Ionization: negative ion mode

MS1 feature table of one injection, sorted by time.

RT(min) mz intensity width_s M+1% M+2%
8.26 699.170 3.0e0 6 - -
8.27 128.928 7.1e0 6 - -
8.28 218.871 1.5e1 3 - -
8.28 125.933 1.4e1 6 - -
8.29 134.893 1.4e1 6 - -
8.29 135.906 8.9e0 8 - -
8.29 101.946 8.7e0 5 - -
8.30 172.870 5.1e0 6 - -
8.32 134.898 1.5e1 4 - -
8.32 151.875 5.1e0 4 - -
8.33 135.900 1.1e1 6 - -
8.34 469.795 5.1e0 5 - -
8.35 125.878 2.1e1 7 - -
8.35 145.927 1.3e1 3 - -
8.35 141.869 9.8e0 7 - -
8.35 151.923 5.5e0 3 - -
8.35 170.873 5.1e0 3 - -
8.36 183.014 1.3e1 4 - -
8.37 172.832 7.8e0 6 - -
8.38 137.008 3.1e1 5 - -
8.38 162.982 1.5e1 8 - -
8.38 215.866 8.1e0 6 - -
8.39 160.839 9.1e0 7 - -
8.39 205.842 6.1e0 5 - -
8.40 157.878 5.1e0 4 - -
8.41 114.934 9.6e0 4 - -
8.42 195.816 6.1e0 6 - -
8.43 262.856 2.1e1 2 - -
8.43 122.898 6.1e0 7 - -
8.43 171.939 3.0e0 4 - -
8.44 112.982 8.1e0 4 - -
8.45 218.875 1.4e1 3 - -
8.45 118.929 1.2e1 6 - -
8.45 199.857 6.1e0 6 - -
8.46 511.248 1.4e1 4 - -
8.48 102.949 3.4e1 49 - -
8.48 145.929 1.4e1 8 - -
8.48 218.866 1.1e1 2 - -
8.49 174.877 1.5e1 3 - -
8.49 183.012 1.3e1 3 - -
8.50 206.977 1.9e1 3 - -
8.50 160.845 1.1e1 4 - -
8.51 134.901 1.5e1 5 - -
8.51 134.988 1.2e1 5 - -
8.52 127.936 5.1e0 6 - -
8.53 178.983 1.2e1 6 - -
8.53 162.841 1.1e1 5 - -
8.55 125.925 1.6e1 4 - -
8.57 117.929 2.9e1 12 - -
8.57 125.873 2.5e1 8 - -
8.57 122.900 7.5e0 5 - -
8.58 262.867 1.0e1 4 - -
8.58 118.998 8.1e0 4 - -
8.59 146.940 1.9e1 3 - -
8.59 135.901 1.2e1 7 - -
8.60 218.867 1.4e1 7 - -
8.60 217.868 1.4e1 4 - -
8.61 103.918 1.5e1 5 - -
8.61 119.915 4.1e0 6 - -
8.62 127.871 1.6e1 7 - -
8.62 207.829 7.1e0 4 - -
8.63 162.985 1.4e1 6 - -
8.64 125.931 1.2e1 5 - -
8.64 112.986 9.1e0 3 - -
8.64 162.839 8.1e0 4 - -
8.65 177.843 4.1e0 4 - -
8.67 137.011 3.8e1 15 - -
8.67 127.873 1.6e1 4 - -
8.67 144.926 1.5e1 3 - -
8.68 649.154 7.1e0 4 - -
8.68 425.102 3.0e0 3 - -
8.69 102.947 2.6e1 3 - -
8.69 114.934 1.7e1 7 - -
8.70 134.897 1.7e1 2 - -
8.70 197.811 6.3e0 8 - -
8.70 105.933 3.0e0 4 - -
8.71 125.875 3.1e1 13 - -
8.72 146.941 2.0e1 8 - -
8.72 157.858 7.1e0 4 - -
8.72 270.864 7.1e0 4 - -
8.74 117.927 2.5e1 3 - -
8.74 199.855 1.1e1 6 - -
8.74 187.852 1.1e1 4 - -
8.76 144.927 1.2e1 5 - -
8.76 352.854 6.1e0 6 - -
8.79 101.922 7.1e0 2 - -
8.81 162.843 1.0e1 4 - -
8.82 174.829 4.6e0 4 - -
8.83 206.973 2.4e1 6 - -
8.83 136.897 1.4e1 3 - -
8.83 144.921 1.3e1 7 - -
8.83 141.871 6.1e0 10 - -
8.84 127.872 2.2e1 7 - -
8.84 352.850 6.1e0 4 - -
8.85 162.981 1.3e1 5 - -
8.85 151.871 3.0e0 3 - -
8.85 117.927 2.7e1 4 - -
8.85 159.868 1.1e1 5 - -
8.85 137.907 3.0e0 3 - -
8.86 190.888 6.0e0 4 - -
